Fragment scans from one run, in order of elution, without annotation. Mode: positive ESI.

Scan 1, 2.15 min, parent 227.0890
m/z=121.0656 | I=100
m/z=149.0589 | I=51
m/z=93.0683 | I=32
m/z=91.0541 | I=29
m/z=103.0541 | I=19
m/z=77.0403 | I=14
m/z=131.0560 | I=12
m/z=81.0714 | I=12
m/z=122.0617 | I=9
m/z=105.0675 | I=9

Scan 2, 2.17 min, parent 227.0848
m/z=121.0642 | I=100
m/z=149.0610 | I=43
m/z=93.0697 | I=34
m/z=91.0534 | I=30
m/z=77.0365 | I=28
m/z=81.0686 | I=24
m/z=79.0563 | I=15
m/z=103.0521 | I=13
m/z=107.0491 | I=9
m/z=131.0503 | I=7

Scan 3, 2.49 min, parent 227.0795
m/z=121.0657 | I=100
m/z=93.0687 | I=49
m/z=149.0586 | I=49
m/z=91.0559 | I=15
m/z=81.0683 | I=15
m/z=77.0392 | I=14
m/z=131.0505 | I=13
m/z=159.0501 | I=13
m/z=79.0523 | I=13
m/z=103.0539 | I=13

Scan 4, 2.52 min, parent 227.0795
m/z=121.0650 | I=100
m/z=149.0614 | I=53
m/z=93.0704 | I=37
m/z=91.0545 | I=30
m/z=77.0381 | I=28
m/z=103.0527 | I=26
m/z=81.0687 | I=20
m/z=131.0484 | I=15
m/z=105.0673 | I=14
m/z=122.0660 | I=10

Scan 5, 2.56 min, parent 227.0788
m/z=121.0643 | I=100
m/z=149.0589 | I=51
m/z=103.0554 | I=34
m/z=93.0704 | I=25
m/z=91.0546 | I=22
m/z=77.0405 | I=21
m/z=81.0698 | I=12
m/z=131.0482 | I=11
m/z=159.0495 | I=9
m/z=79.0534 | I=9

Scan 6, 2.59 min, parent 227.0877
m/z=121.0642 | I=100
m/z=149.0621 | I=34
m/z=93.0701 | I=33
m/z=91.0555 | I=26
m/z=77.0389 | I=19
m/z=103.0537 | I=16
m/z=131.0508 | I=12
m/z=107.0506 | I=12
m/z=105.0695 | I=11
m/z=147.0385 | I=7

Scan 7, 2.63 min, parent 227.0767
m/z=121.0637 | I=100
m/z=93.0701 | I=44
m/z=149.0602 | I=34
m/z=103.0531 | I=19
m/z=77.0388 | I=18
m/z=91.0572 | I=16
m/z=81.0701 | I=13
m/z=105.0679 | I=11
m/z=131.0482 | I=8
m/z=107.0500 | I=7

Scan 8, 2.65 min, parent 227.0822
m/z=121.0648 | I=100
m/z=149.0601 | I=54
m/z=91.0546 | I=34
m/z=93.0712 | I=25
m/z=103.0515 | I=14
m/z=81.0693 | I=12
m/z=79.0536 | I=9
m/z=135.0851 | I=9
m/z=131.0464 | I=9
m/z=78.0451 | I=8

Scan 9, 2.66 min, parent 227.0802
m/z=121.0647 | I=100
m/z=93.0704 | I=38
m/z=149.0619 | I=33
m/z=103.0542 | I=23
m/z=77.0386 | I=22
m/z=91.0531 | I=21
m/z=79.0555 | I=12
m/z=131.0520 | I=11
m/z=105.0669 | I=9
m/z=159.0415 | I=8

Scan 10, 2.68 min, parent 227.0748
m/z=121.0641 | I=100
m/z=93.0701 | I=38
m/z=149.0607 | I=38
m/z=103.0549 | I=22
m/z=91.0549 | I=15
m/z=77.0386 | I=14
m/z=81.0707 | I=14
m/z=131.0487 | I=9
m/z=104.0598 | I=9
m/z=105.0719 | I=9

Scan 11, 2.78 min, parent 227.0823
m/z=121.0650 | I=100
m/z=149.0590 | I=42
m/z=93.0697 | I=31
m/z=91.0555 | I=26
m/z=131.0507 | I=24
m/z=81.0686 | I=18
m/z=105.0694 | I=15
m/z=81.0335 | I=13
m/z=77.0385 | I=12
m/z=103.0559 | I=11

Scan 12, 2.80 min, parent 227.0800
m/z=121.0669 | I=100
m/z=149.0614 | I=46
m/z=93.0694 | I=38
m/z=91.0557 | I=35
m/z=103.0542 | I=25
m/z=77.0385 | I=25
m/z=81.0698 | I=23
m/z=131.0477 | I=15
m/z=105.0709 | I=14
m/z=105.0459 | I=10

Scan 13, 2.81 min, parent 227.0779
m/z=121.0640 | I=100
m/z=149.0604 | I=35
m/z=93.0724 | I=33
m/z=91.0538 | I=30
m/z=103.0527 | I=21
m/z=81.0699 | I=17
m/z=122.0684 | I=13
m/z=131.0490 | I=13
m/z=79.0561 | I=12
m/z=77.0375 | I=11

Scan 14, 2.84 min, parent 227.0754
m/z=121.0645 | I=100
m/z=93.0696 | I=42
m/z=91.0539 | I=35
m/z=149.0612 | I=32
m/z=77.0364 | I=20
m/z=103.0532 | I=18
m/z=131.0477 | I=17
m/z=81.0723 | I=12
m/z=81.0383 | I=10
m/z=150.0644 | I=9

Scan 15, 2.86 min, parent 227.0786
m/z=121.0654 | I=100
m/z=91.0529 | I=42
m/z=93.0701 | I=42
m/z=149.0631 | I=41
m/z=81.0688 | I=24
m/z=77.0373 | I=23
m/z=103.0538 | I=20
m/z=79.0529 | I=12
m/z=131.0480 | I=10
m/z=159.0429 | I=8

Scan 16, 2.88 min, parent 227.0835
m/z=121.0650 | I=100
m/z=149.0597 | I=45
m/z=77.0387 | I=28
m/z=93.0721 | I=23
m/z=91.0536 | I=20
m/z=103.0540 | I=15
m/z=131.0491 | I=14
m/z=122.0666 | I=13
m/z=133.0597 | I=11
m/z=177.0561 | I=10

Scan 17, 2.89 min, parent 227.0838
m/z=121.0651 | I=100
m/z=149.0601 | I=46
m/z=93.0686 | I=34
m/z=91.0534 | I=29
m/z=77.0395 | I=25
m/z=81.0686 | I=22
m/z=103.0553 | I=15
m/z=131.0518 | I=10
m/z=109.0626 | I=8
m/z=95.0529 | I=8

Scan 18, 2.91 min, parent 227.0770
m/z=121.0643 | I=100
m/z=149.0602 | I=47
m/z=91.0538 | I=35
m/z=93.0715 | I=33
m/z=81.0693 | I=18
m/z=77.0376 | I=16
m/z=103.0554 | I=14
m/z=105.0686 | I=13
m/z=131.0515 | I=12
m/z=79.0547 | I=7

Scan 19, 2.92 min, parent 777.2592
m/z=227.0924 | I=100
m/z=209.0819 | I=58
m/z=228.0970 | I=14
m/z=210.0876 | I=11
m/z=181.0841 | I=8
m/z=149.0591 | I=7
m/z=229.1042 | I=7
m/z=177.0572 | I=6
m/z=191.0706 | I=5
m/z=211.0953 | I=5

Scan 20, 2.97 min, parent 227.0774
m/z=121.0644 | I=100
m/z=149.0612 | I=29
m/z=93.0691 | I=27
m/z=91.0552 | I=26
m/z=77.0387 | I=19
m/z=131.0508 | I=16
m/z=81.0691 | I=15
m/z=103.0551 | I=12
m/z=107.0454 | I=9
m/z=105.0688 | I=8

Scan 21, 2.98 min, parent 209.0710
m/z=121.0657 | I=100
m/z=91.0542 | I=42
m/z=93.0711 | I=32
m/z=149.0605 | I=32
m/z=77.0378 | I=25
m/z=103.0556 | I=17
m/z=81.0688 | I=14
m/z=122.0666 | I=12
m/z=81.0336 | I=11
m/z=150.0811 | I=10

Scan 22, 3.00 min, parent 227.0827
m/z=121.0645 | I=100
m/z=149.0608 | I=36
m/z=93.0719 | I=24
m/z=81.0698 | I=19
m/z=91.0547 | I=15
m/z=103.0521 | I=13
m/z=77.0384 | I=12
m/z=159.0418 | I=8
m/z=122.0677 | I=8
m/z=131.0560 | I=7

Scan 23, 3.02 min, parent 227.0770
m/z=121.0655 | I=100
m/z=149.0608 | I=51
m/z=93.0692 | I=43
m/z=103.0549 | I=39
m/z=81.0701 | I=18
m/z=77.0369 | I=18
m/z=131.0483 | I=18
m/z=91.0551 | I=17
m/z=81.0321 | I=15
m/z=122.0663 | I=13

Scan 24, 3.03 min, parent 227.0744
m/z=121.0657 | I=100
m/z=149.0590 | I=56
m/z=93.0688 | I=24
m/z=91.0543 | I=23
m/z=77.0381 | I=20
m/z=131.0485 | I=18
m/z=103.0556 | I=17
m/z=81.0708 | I=14
m/z=79.0537 | I=9
m/z=177.0578 | I=8

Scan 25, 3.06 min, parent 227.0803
m/z=121.0647 | I=100
m/z=149.0604 | I=38
m/z=91.0542 | I=28
m/z=93.0706 | I=25
m/z=77.0384 | I=24
m/z=103.0552 | I=13
m/z=131.0622 | I=12
m/z=81.0709 | I=9
m/z=105.0685 | I=8
m/z=177.0556 | I=8

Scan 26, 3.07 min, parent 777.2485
m/z=227.0916 | I=100
m/z=209.0788 | I=78
m/z=228.0959 | I=17
m/z=210.0853 | I=14
m/z=149.0613 | I=8
m/z=325.1115 | I=6
m/z=181.0864 | I=5
m/z=229.0940 | I=5
m/z=191.0675 | I=5
m/z=177.0513 | I=4

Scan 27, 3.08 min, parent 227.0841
m/z=121.0651 | I=100
m/z=149.0605 | I=44
m/z=93.0685 | I=33
m/z=91.0534 | I=27
m/z=131.0483 | I=18
m/z=103.0562 | I=16
m/z=81.0724 | I=14
m/z=105.0665 | I=10
m/z=133.0654 | I=10
m/z=107.0496 | I=9

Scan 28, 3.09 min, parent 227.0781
m/z=121.0643 | I=100
m/z=93.0695 | I=31
m/z=149.0611 | I=30
m/z=91.0545 | I=25
m/z=103.0565 | I=13
m/z=81.0715 | I=11
m/z=77.0381 | I=11
m/z=122.0691 | I=9
m/z=105.0700 | I=9
m/z=150.0595 | I=7

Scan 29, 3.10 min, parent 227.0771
m/z=121.0655 | I=100
m/z=149.0595 | I=53
m/z=93.0705 | I=31
m/z=91.0551 | I=23
m/z=103.0523 | I=20
m/z=81.0670 | I=19
m/z=77.0387 | I=15
m/z=122.0691 | I=12
m/z=81.0359 | I=11
m/z=79.0539 | I=11

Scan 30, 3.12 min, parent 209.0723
m/z=121.0653 | I=100
m/z=93.0689 | I=53
m/z=149.0583 | I=33
m/z=91.0524 | I=32
m/z=77.0373 | I=22
m/z=103.0538 | I=22
m/z=81.0696 | I=12
m/z=105.0696 | I=11
m/z=79.0555 | I=10
m/z=122.0657 | I=10

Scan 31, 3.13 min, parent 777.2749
m/z=227.0918 | I=100
m/z=209.0795 | I=67
m/z=228.0946 | I=11
m/z=210.0828 | I=10
m/z=181.0848 | I=6
m/z=229.1019 | I=5
m/z=177.0513 | I=5
m/z=149.0610 | I=4
m/z=325.1178 | I=4
m/z=163.0648 | I=3

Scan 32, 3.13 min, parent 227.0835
m/z=121.0652 | I=100
m/z=149.0608 | I=45
m/z=93.0687 | I=39
m/z=91.0537 | I=22
m/z=77.0374 | I=18
m/z=103.0532 | I=16
m/z=131.0469 | I=13
m/z=81.0700 | I=12
m/z=107.0468 | I=7
m/z=122.0680 | I=7

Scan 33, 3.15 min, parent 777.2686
m/z=227.0912 | I=100
m/z=209.0815 | I=62
m/z=228.0944 | I=13
m/z=210.0852 | I=8
m/z=149.0620 | I=7
m/z=191.0736 | I=6
m/z=325.1048 | I=5
m/z=163.0604 | I=4
m/z=211.0950 | I=4
m/z=181.0837 | I=4

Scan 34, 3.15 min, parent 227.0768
m/z=121.0655 | I=100
m/z=149.0590 | I=53
m/z=93.0690 | I=42
m/z=91.0538 | I=28
m/z=77.0379 | I=23
m/z=103.0529 | I=23
m/z=81.0712 | I=12
m/z=107.0474 | I=9
m/z=122.0683 | I=9
m/z=105.0716 | I=8

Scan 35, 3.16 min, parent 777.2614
m/z=227.0914 | I=100
m/z=209.0829 | I=59
m/z=210.0835 | I=12
m/z=228.1022 | I=10
m/z=149.0617 | I=8
m/z=181.0856 | I=5
m/z=229.1041 | I=4
m/z=177.0537 | I=4
m/z=371.1376 | I=3
m/z=193.0910 | I=3

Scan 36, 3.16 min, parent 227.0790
m/z=121.0653 | I=100
m/z=149.0610 | I=37
m/z=93.0710 | I=31
m/z=91.0543 | I=26
m/z=77.0380 | I=19
m/z=81.0699 | I=17
m/z=103.0571 | I=12
m/z=122.0712 | I=9
m/z=131.0525 | I=9
m/z=159.0428 | I=9

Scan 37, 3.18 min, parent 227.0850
m/z=121.0645 | I=100
m/z=149.0594 | I=34
m/z=93.0708 | I=33
m/z=91.0544 | I=21
m/z=103.0540 | I=16
m/z=105.0684 | I=15
m/z=131.0513 | I=13
m/z=77.0368 | I=12
m/z=122.0680 | I=9
m/z=79.0550 | I=8

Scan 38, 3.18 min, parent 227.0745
m/z=121.0647 | I=100
m/z=149.0608 | I=49
m/z=93.0706 | I=36
m/z=91.0545 | I=24
m/z=77.0384 | I=20
m/z=103.0529 | I=18
m/z=81.0691 | I=16
m/z=122.0669 | I=11
m/z=131.0491 | I=10
m/z=71.0104 | I=6

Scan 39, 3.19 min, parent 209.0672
m/z=121.0644 | I=100
m/z=91.0535 | I=47
m/z=93.0694 | I=37
m/z=77.0374 | I=30
m/z=149.0601 | I=26
m/z=103.0553 | I=25
m/z=81.0674 | I=21
m/z=131.0474 | I=9
m/z=122.0674 | I=9
m/z=79.0564 | I=8

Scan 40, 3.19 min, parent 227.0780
m/z=121.0653 | I=100
m/z=149.0586 | I=52
m/z=91.0545 | I=30
m/z=93.0710 | I=27
m/z=103.0533 | I=22
m/z=81.0711 | I=19
m/z=131.0485 | I=18
m/z=77.0389 | I=14
m/z=122.0697 | I=11
m/z=111.0447 | I=9

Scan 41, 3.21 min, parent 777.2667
m/z=227.0914 | I=100
m/z=209.0811 | I=80
m/z=228.0931 | I=13
m/z=210.0848 | I=10
m/z=149.0602 | I=8
m/z=177.0533 | I=6
m/z=163.0636 | I=6
m/z=191.0685 | I=4
m/z=181.0842 | I=4
m/z=229.1075 | I=3

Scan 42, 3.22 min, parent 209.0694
m/z=121.0651 | I=100
m/z=93.0711 | I=47
m/z=77.0382 | I=35
m/z=149.0613 | I=33
m/z=91.0545 | I=30
m/z=103.0540 | I=18
m/z=81.0694 | I=16
m/z=79.0532 | I=15
m/z=131.0490 | I=13
m/z=122.0678 | I=11

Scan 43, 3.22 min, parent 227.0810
m/z=121.0652 | I=100
m/z=149.0616 | I=31
m/z=93.0707 | I=31
m/z=91.0532 | I=25
m/z=81.0675 | I=14
m/z=122.0703 | I=12
m/z=77.0396 | I=11
m/z=131.0504 | I=10
m/z=103.0529 | I=9
m/z=163.0784 | I=6

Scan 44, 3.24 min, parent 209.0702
m/z=121.0655 | I=100
m/z=93.0685 | I=44
m/z=77.0382 | I=38
m/z=103.0544 | I=34
m/z=91.0543 | I=33
m/z=149.0589 | I=33
m/z=79.0533 | I=19
m/z=81.0701 | I=14
m/z=105.0704 | I=10
m/z=122.0682 | I=10

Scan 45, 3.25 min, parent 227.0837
m/z=121.0641 | I=100
m/z=149.0600 | I=41
m/z=93.0703 | I=35
m/z=91.0527 | I=31
m/z=81.0697 | I=18
m/z=103.0520 | I=17
m/z=122.0679 | I=11
m/z=159.0406 | I=10
m/z=77.0391 | I=9
m/z=131.0500 | I=9

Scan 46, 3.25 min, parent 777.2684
m/z=227.0912 | I=100
m/z=209.0807 | I=67
m/z=210.0844 | I=11
m/z=228.0935 | I=10
m/z=181.0853 | I=5
m/z=149.0603 | I=5
m/z=229.1023 | I=4
m/z=191.0710 | I=4
m/z=177.0529 | I=4
m/z=371.1297 | I=3

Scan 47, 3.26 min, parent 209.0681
m/z=121.0642 | I=100
m/z=149.0593 | I=46
m/z=93.0693 | I=42
m/z=91.0544 | I=35
m/z=103.0539 | I=33
m/z=77.0381 | I=32
m/z=81.0705 | I=11
m/z=132.0509 | I=10
m/z=105.0677 | I=7
m/z=131.0483 | I=7

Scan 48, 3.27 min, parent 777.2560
m/z=227.0911 | I=100
m/z=209.0808 | I=87
m/z=228.0940 | I=21
m/z=177.0529 | I=9
m/z=210.0850 | I=8
m/z=181.0865 | I=6
m/z=149.0603 | I=6
m/z=229.1064 | I=5
m/z=163.0593 | I=5
m/z=211.0933 | I=4

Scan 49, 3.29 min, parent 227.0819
m/z=121.0652 | I=100
m/z=149.0605 | I=36
m/z=93.0694 | I=33
m/z=91.0543 | I=25
m/z=103.0532 | I=20
m/z=77.0378 | I=17
m/z=81.0696 | I=15
m/z=122.0667 | I=15
m/z=105.0692 | I=12
m/z=79.0535 | I=9

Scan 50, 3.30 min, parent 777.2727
m/z=227.0917 | I=100
m/z=209.0801 | I=77
m/z=228.0931 | I=20
m/z=210.0817 | I=10
m/z=181.0841 | I=7
m/z=149.0608 | I=7
m/z=325.1152 | I=6
m/z=191.0736 | I=5
m/z=229.1014 | I=5
m/z=177.0531 | I=5

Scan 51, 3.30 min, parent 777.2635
m/z=227.0920 | I=100
m/z=209.0804 | I=76
m/z=228.0959 | I=15
m/z=210.0823 | I=12
m/z=149.0598 | I=6
m/z=229.1037 | I=5
m/z=177.0546 | I=5
m/z=181.0880 | I=4
m/z=163.0538 | I=3
m/z=191.0746 | I=3

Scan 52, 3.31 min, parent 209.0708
m/z=121.0653 | I=100
m/z=93.0701 | I=35
m/z=91.0553 | I=29
m/z=149.0619 | I=28
m/z=77.0384 | I=20
m/z=103.0554 | I=17
m/z=131.0504 | I=13
m/z=105.0659 | I=12
m/z=81.0355 | I=11
m/z=122.0652 | I=10

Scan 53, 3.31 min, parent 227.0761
m/z=121.0646 | I=100
m/z=149.0597 | I=51
m/z=93.0696 | I=35
m/z=77.0385 | I=22
m/z=91.0533 | I=17
m/z=81.0685 | I=12
m/z=79.0546 | I=12
m/z=103.0560 | I=11
m/z=131.0485 | I=7
m/z=122.0679 | I=6

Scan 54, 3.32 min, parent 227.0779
m/z=121.0659 | I=100
m/z=149.0591 | I=43
m/z=93.0692 | I=29
m/z=103.0564 | I=19
m/z=77.0385 | I=19
m/z=81.0696 | I=16
m/z=91.0570 | I=16
m/z=131.0476 | I=15
m/z=122.0690 | I=13
m/z=107.0497 | I=9

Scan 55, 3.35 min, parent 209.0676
m/z=121.0646 | I=100
m/z=91.0539 | I=42
m/z=93.0702 | I=39
m/z=77.0381 | I=32
m/z=149.0608 | I=32
m/z=103.0545 | I=18
m/z=81.0693 | I=17
m/z=131.0526 | I=11
m/z=79.0543 | I=8
m/z=122.0662 | I=6

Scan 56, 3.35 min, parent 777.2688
m/z=227.0918 | I=100
m/z=209.0811 | I=68
m/z=210.0856 | I=10
m/z=228.0943 | I=10
m/z=177.0548 | I=7
m/z=149.0597 | I=6
m/z=181.0840 | I=5
m/z=229.1014 | I=4
m/z=211.0938 | I=4
m/z=191.0668 | I=3

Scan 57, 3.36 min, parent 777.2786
m/z=227.0917 | I=100
m/z=209.0803 | I=72
m/z=210.0832 | I=11
m/z=228.0954 | I=9
m/z=149.0603 | I=6
m/z=181.0813 | I=5
m/z=177.0551 | I=5
m/z=229.1013 | I=4
m/z=191.0759 | I=3
m/z=163.0582 | I=3

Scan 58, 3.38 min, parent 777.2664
m/z=227.0916 | I=100
m/z=209.0809 | I=64
m/z=228.0957 | I=15
m/z=210.0835 | I=7
m/z=177.0565 | I=5
m/z=149.0629 | I=5
m/z=181.0852 | I=4
m/z=191.0710 | I=3
m/z=163.0589 | I=2
m/z=371.1306 | I=2

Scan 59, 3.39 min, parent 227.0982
m/z=121.0648 | I=100
m/z=149.0604 | I=42
m/z=93.0690 | I=37
m/z=91.0548 | I=20
m/z=103.0538 | I=15
m/z=77.0394 | I=14
m/z=131.0506 | I=12
m/z=79.0539 | I=11
m/z=81.0727 | I=11
m/z=107.0480 | I=5

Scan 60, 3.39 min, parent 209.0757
m/z=121.0644 | I=100
m/z=93.0694 | I=40
m/z=149.0608 | I=34
m/z=77.0390 | I=29
m/z=91.0543 | I=25
m/z=103.0552 | I=22
m/z=122.0666 | I=16
m/z=81.0703 | I=9
m/z=79.0547 | I=9
m/z=53.0381 | I=6

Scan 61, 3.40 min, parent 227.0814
m/z=121.0644 | I=100
m/z=149.0599 | I=37
m/z=91.0544 | I=22
m/z=93.0692 | I=21
m/z=81.0701 | I=15
m/z=79.0529 | I=11
m/z=77.0385 | I=11
m/z=103.0556 | I=10
m/z=131.0482 | I=9
m/z=105.0682 | I=6

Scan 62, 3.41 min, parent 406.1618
m/z=149.0599 | I=100
m/z=177.0542 | I=80
m/z=209.0832 | I=55
m/z=191.0674 | I=22
m/z=181.0867 | I=18
m/z=227.0906 | I=13
m/z=150.0635 | I=13
m/z=178.0501 | I=13
m/z=179.0694 | I=10
m/z=229.1033 | I=9

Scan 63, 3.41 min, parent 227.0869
m/z=121.0645 | I=100
m/z=149.0592 | I=51
m/z=93.0690 | I=33
m/z=91.0532 | I=26
m/z=103.0545 | I=22
m/z=131.0491 | I=18
m/z=81.0693 | I=16
m/z=77.0377 | I=13
m/z=105.0701 | I=9
m/z=79.0518 | I=9

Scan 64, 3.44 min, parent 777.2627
m/z=227.0920 | I=100
m/z=209.0811 | I=60
m/z=228.0937 | I=13
m/z=210.0871 | I=7
m/z=177.0558 | I=5
m/z=181.0871 | I=4
m/z=149.0632 | I=4
m/z=163.0630 | I=2
m/z=211.0904 | I=2
m/z=371.1297 | I=2

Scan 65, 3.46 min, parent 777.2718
m/z=227.0923 | I=100
m/z=209.0806 | I=75
m/z=228.0945 | I=11
m/z=210.0863 | I=8
m/z=149.0582 | I=5
m/z=181.0840 | I=4
m/z=371.1283 | I=4
m/z=177.0586 | I=3
m/z=191.0688 | I=3
m/z=325.1049 | I=3

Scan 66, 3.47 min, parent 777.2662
m/z=227.0913 | I=100
m/z=209.0816 | I=69
m/z=228.0970 | I=10
m/z=210.0854 | I=6
m/z=181.0861 | I=6
m/z=149.0605 | I=6
m/z=177.0512 | I=6
m/z=191.0646 | I=3
m/z=325.1146 | I=2
m/z=229.0994 | I=2

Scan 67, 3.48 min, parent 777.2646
m/z=227.0915 | I=100
m/z=209.0815 | I=67
m/z=228.0941 | I=11
m/z=210.0861 | I=7
m/z=177.0548 | I=6
m/z=149.0612 | I=5
m/z=191.0686 | I=5
m/z=181.0851 | I=4
m/z=229.1031 | I=3
m/z=325.1145 | I=2

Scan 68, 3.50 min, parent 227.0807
m/z=121.0647 | I=100
m/z=149.0597 | I=44
m/z=93.0688 | I=34
m/z=91.0539 | I=25
m/z=103.0528 | I=22
m/z=77.0384 | I=20
m/z=131.0482 | I=12
m/z=105.0683 | I=11
m/z=81.0707 | I=10
m/z=79.0537 | I=9

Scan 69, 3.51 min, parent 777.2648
m/z=227.0920 | I=100
m/z=209.0810 | I=74
m/z=228.0989 | I=10
m/z=181.0859 | I=8
m/z=210.0848 | I=8
m/z=177.0560 | I=6
m/z=149.0614 | I=6
m/z=191.0727 | I=4
m/z=163.0590 | I=3
m/z=229.0992 | I=2

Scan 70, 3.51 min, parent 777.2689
m/z=227.0910 | I=100
m/z=209.0811 | I=76
m/z=228.0953 | I=14
m/z=210.0845 | I=9
m/z=181.0867 | I=6
m/z=149.0614 | I=5
m/z=177.0546 | I=4
m/z=191.0747 | I=4
m/z=163.0607 | I=3
m/z=371.1327 | I=2

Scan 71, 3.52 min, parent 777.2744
m/z=227.0912 | I=100
m/z=209.0809 | I=74
m/z=228.0942 | I=12
m/z=210.0836 | I=9
m/z=149.0606 | I=5
m/z=191.0727 | I=4
m/z=181.0883 | I=4
m/z=177.0568 | I=3
m/z=229.0985 | I=3
m/z=211.0968 | I=2

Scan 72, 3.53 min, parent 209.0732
m/z=121.0643 | I=100
m/z=93.0704 | I=53
m/z=103.0565 | I=31
m/z=91.0538 | I=30
m/z=149.0600 | I=26
m/z=77.0381 | I=24
m/z=131.0491 | I=13
m/z=81.0695 | I=11
m/z=79.0544 | I=11
m/z=122.0691 | I=10

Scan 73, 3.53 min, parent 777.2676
m/z=227.0916 | I=100
m/z=209.0810 | I=67
m/z=228.0948 | I=11
m/z=149.0594 | I=9
m/z=210.0822 | I=8
m/z=177.0555 | I=5
m/z=191.0692 | I=4
m/z=181.0848 | I=3
m/z=325.1060 | I=2
m/z=163.0570 | I=2

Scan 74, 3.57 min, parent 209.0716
m/z=121.0655 | I=100
m/z=93.0701 | I=55
m/z=91.0555 | I=41
m/z=149.0612 | I=40
m/z=103.0546 | I=29
m/z=77.0391 | I=25
m/z=81.0689 | I=13
m/z=131.0509 | I=11
m/z=105.0705 | I=10
m/z=122.0670 | I=9

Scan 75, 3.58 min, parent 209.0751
m/z=121.0651 | I=100
m/z=77.0384 | I=41
m/z=103.0546 | I=39
m/z=91.0536 | I=38
m/z=149.0588 | I=36
m/z=93.0699 | I=28
m/z=79.0534 | I=12
m/z=122.0676 | I=12
m/z=131.0488 | I=10
m/z=81.0694 | I=9

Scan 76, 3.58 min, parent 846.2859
m/z=209.0810 | I=100
m/z=227.0902 | I=82
m/z=325.1134 | I=63
m/z=163.0613 | I=28
m/z=210.0855 | I=17
m/z=145.0509 | I=13
m/z=228.0955 | I=10
m/z=149.0674 | I=7
m/z=371.2094 | I=7
m/z=458.1675 | I=6

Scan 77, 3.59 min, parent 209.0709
m/z=121.0654 | I=100
m/z=91.0537 | I=55
m/z=93.0700 | I=40
m/z=149.0594 | I=37
m/z=103.0539 | I=33
m/z=77.0380 | I=26
m/z=131.0479 | I=17
m/z=79.0544 | I=11
m/z=122.0694 | I=9
m/z=81.0703 | I=8

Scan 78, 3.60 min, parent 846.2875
m/z=227.0896 | I=100
m/z=209.0819 | I=90
m/z=325.1158 | I=58
m/z=163.0582 | I=34
m/z=210.0837 | I=13
m/z=228.1030 | I=12
m/z=145.0476 | I=12
m/z=326.1174 | I=10
m/z=371.1236 | I=8
m/z=177.0532 | I=7

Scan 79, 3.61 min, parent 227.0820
m/z=121.0649 | I=100
m/z=149.0594 | I=41
m/z=93.0709 | I=24
m/z=91.0536 | I=19
m/z=77.0399 | I=13
m/z=103.0536 | I=12
m/z=81.0681 | I=12
m/z=131.0497 | I=10
m/z=105.0708 | I=8
m/z=122.0695 | I=8

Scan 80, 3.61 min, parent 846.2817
m/z=227.0905 | I=100
m/z=209.0836 | I=98
m/z=325.1134 | I=57
m/z=163.0619 | I=32
m/z=210.0867 | I=21
m/z=228.0953 | I=16
m/z=326.1159 | I=13
m/z=149.0612 | I=10
m/z=296.1100 | I=8
m/z=191.0716 | I=7

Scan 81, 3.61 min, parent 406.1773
m/z=149.0583 | I=100
m/z=209.0815 | I=88
m/z=177.0553 | I=69
m/z=121.0650 | I=17
m/z=191.0723 | I=16
m/z=227.0913 | I=11
m/z=210.0840 | I=10
m/z=179.0686 | I=10
m/z=181.0937 | I=9
m/z=159.0392 | I=9

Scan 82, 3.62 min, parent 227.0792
m/z=121.0654 | I=100
m/z=149.0597 | I=47
m/z=93.0697 | I=40
m/z=91.0540 | I=25
m/z=77.0381 | I=18
m/z=103.0536 | I=17
m/z=79.0548 | I=12
m/z=131.0495 | I=12
m/z=81.0711 | I=8
m/z=105.0704 | I=7

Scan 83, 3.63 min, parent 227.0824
m/z=121.0642 | I=100
m/z=149.0603 | I=39
m/z=93.0701 | I=28
m/z=91.0547 | I=21
m/z=103.0551 | I=14
m/z=77.0385 | I=14
m/z=81.0692 | I=12
m/z=131.0496 | I=10
m/z=122.0690 | I=8
m/z=81.0337 | I=6

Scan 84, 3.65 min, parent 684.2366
m/z=227.0919 | I=100
m/z=209.0811 | I=89
m/z=149.0600 | I=16
m/z=228.0949 | I=14
m/z=163.0627 | I=13
m/z=210.0850 | I=12
m/z=177.0570 | I=11
m/z=181.0863 | I=8
m/z=191.0754 | I=6
m/z=145.0490 | I=5

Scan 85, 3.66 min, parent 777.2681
m/z=227.0912 | I=100
m/z=209.0811 | I=71
m/z=228.0944 | I=11
m/z=210.0847 | I=9
m/z=177.0551 | I=6
m/z=181.0858 | I=5
m/z=149.0622 | I=5
m/z=191.0713 | I=4
m/z=163.0586 | I=3
m/z=211.0896 | I=2

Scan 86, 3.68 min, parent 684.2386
m/z=227.0916 | I=100
m/z=209.0802 | I=83
m/z=177.0525 | I=13
m/z=181.0857 | I=13
m/z=210.0830 | I=13
m/z=149.0595 | I=10
m/z=163.0596 | I=9
m/z=228.0951 | I=9
m/z=191.0699 | I=5
m/z=145.0518 | I=5

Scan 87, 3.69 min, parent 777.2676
m/z=227.0913 | I=100
m/z=209.0809 | I=68
m/z=228.0943 | I=11
m/z=210.0847 | I=6
m/z=149.0611 | I=4
m/z=177.0551 | I=4
m/z=181.0869 | I=3
m/z=191.0718 | I=3
m/z=371.1330 | I=2
m/z=325.1121 | I=2

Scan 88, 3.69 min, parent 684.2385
m/z=227.0916 | I=100
m/z=209.0810 | I=91
m/z=210.0814 | I=16
m/z=228.0969 | I=14
m/z=177.0531 | I=12
m/z=149.0592 | I=11
m/z=181.0867 | I=11
m/z=163.0573 | I=9
m/z=191.0718 | I=7
m/z=145.0487 | I=4

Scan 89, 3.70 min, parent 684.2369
m/z=209.0806 | I=100
m/z=227.0920 | I=98
m/z=177.0554 | I=12
m/z=163.0591 | I=10
m/z=149.0604 | I=9
m/z=228.0942 | I=9
m/z=210.0841 | I=9
m/z=181.0867 | I=9
m/z=191.0719 | I=7
m/z=145.0509 | I=6

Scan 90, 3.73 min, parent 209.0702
m/z=121.0652 | I=100
m/z=149.0603 | I=41
m/z=91.0541 | I=38
m/z=93.0700 | I=36
m/z=103.0558 | I=35
m/z=77.0392 | I=32
m/z=81.0696 | I=14
m/z=79.0539 | I=12
m/z=131.0475 | I=11
m/z=122.0688 | I=8

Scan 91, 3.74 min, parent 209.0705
m/z=121.0641 | I=100
m/z=93.0701 | I=45
m/z=91.0546 | I=41
m/z=149.0606 | I=38
m/z=77.0385 | I=28
m/z=103.0554 | I=22
m/z=79.0541 | I=14
m/z=81.0707 | I=10
m/z=131.0509 | I=9
m/z=122.0674 | I=8

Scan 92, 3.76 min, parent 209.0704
m/z=121.0648 | I=100
m/z=93.0694 | I=39
m/z=149.0601 | I=36
m/z=91.0546 | I=31
m/z=77.0383 | I=28
m/z=103.0542 | I=27
m/z=131.0514 | I=12
m/z=122.0665 | I=12
m/z=81.0698 | I=11
m/z=79.0533 | I=11

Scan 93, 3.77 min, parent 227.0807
m/z=121.0650 | I=100
m/z=149.0591 | I=47
m/z=93.0706 | I=29
m/z=91.0548 | I=23
m/z=77.0385 | I=21
m/z=103.0542 | I=12
m/z=131.0515 | I=10
m/z=81.0699 | I=9
m/z=122.0683 | I=9
m/z=79.0553 | I=8

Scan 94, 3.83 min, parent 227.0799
m/z=121.0654 | I=100
m/z=149.0592 | I=43
m/z=93.0696 | I=28
m/z=91.0542 | I=23
m/z=103.0542 | I=17
m/z=77.0384 | I=13
m/z=131.0489 | I=12
m/z=81.0692 | I=12
m/z=122.0658 | I=7
m/z=159.0458 | I=6

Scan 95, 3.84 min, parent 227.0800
m/z=121.0645 | I=100
m/z=149.0593 | I=38
m/z=93.0703 | I=29
m/z=91.0541 | I=19
m/z=77.0377 | I=18
m/z=103.0542 | I=13
m/z=81.0681 | I=10
m/z=79.0532 | I=9
m/z=131.0491 | I=9
m/z=122.0689 | I=7

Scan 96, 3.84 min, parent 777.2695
m/z=227.0909 | I=100
m/z=209.0809 | I=69
m/z=228.0947 | I=11
m/z=210.0840 | I=9
m/z=177.0535 | I=5
m/z=181.0850 | I=4
m/z=149.0609 | I=4
m/z=191.0698 | I=3
m/z=163.0600 | I=3
m/z=371.1317 | I=2

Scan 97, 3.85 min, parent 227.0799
m/z=121.0646 | I=100
m/z=149.0602 | I=45
m/z=93.0702 | I=30
m/z=91.0536 | I=25
m/z=77.0381 | I=16
m/z=103.0544 | I=14
m/z=131.0490 | I=8
m/z=79.0534 | I=8
m/z=81.0691 | I=7
m/z=159.0436 | I=7

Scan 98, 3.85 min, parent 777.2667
m/z=227.0914 | I=100
m/z=209.0811 | I=71
m/z=228.0954 | I=11
m/z=210.0842 | I=8
m/z=177.0553 | I=5
m/z=149.0584 | I=5
m/z=181.0853 | I=5
m/z=191.0692 | I=4
m/z=163.0588 | I=2
m/z=325.1117 | I=2

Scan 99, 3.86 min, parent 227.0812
m/z=121.0644 | I=100
m/z=149.0602 | I=41
m/z=93.0703 | I=28
m/z=91.0541 | I=19
m/z=103.0552 | I=17
m/z=77.0383 | I=12
m/z=131.0482 | I=10
m/z=81.0698 | I=10
m/z=122.0677 | I=9
m/z=79.0542 | I=8

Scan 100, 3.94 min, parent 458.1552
m/z=145.0501 | I=100
m/z=296.1107 | I=94
m/z=85.0283 | I=88
m/z=163.0619 | I=53
m/z=127.0415 | I=29
m/z=97.0273 | I=22
m/z=158.0591 | I=16
m/z=297.1199 | I=14
m/z=91.0396 | I=13
m/z=109.0280 | I=9

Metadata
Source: Eremophila maculata
Mass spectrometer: micrOTOF-Q II
Preparation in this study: Leaf material extracted (weight normalised), 50% acetonitrile extract, LC-MS/MS on micrOTOF-Q II, used for feature-based molecular networking.
Phylogenetic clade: h
Material: leaf extract
Setting: eremean
Title: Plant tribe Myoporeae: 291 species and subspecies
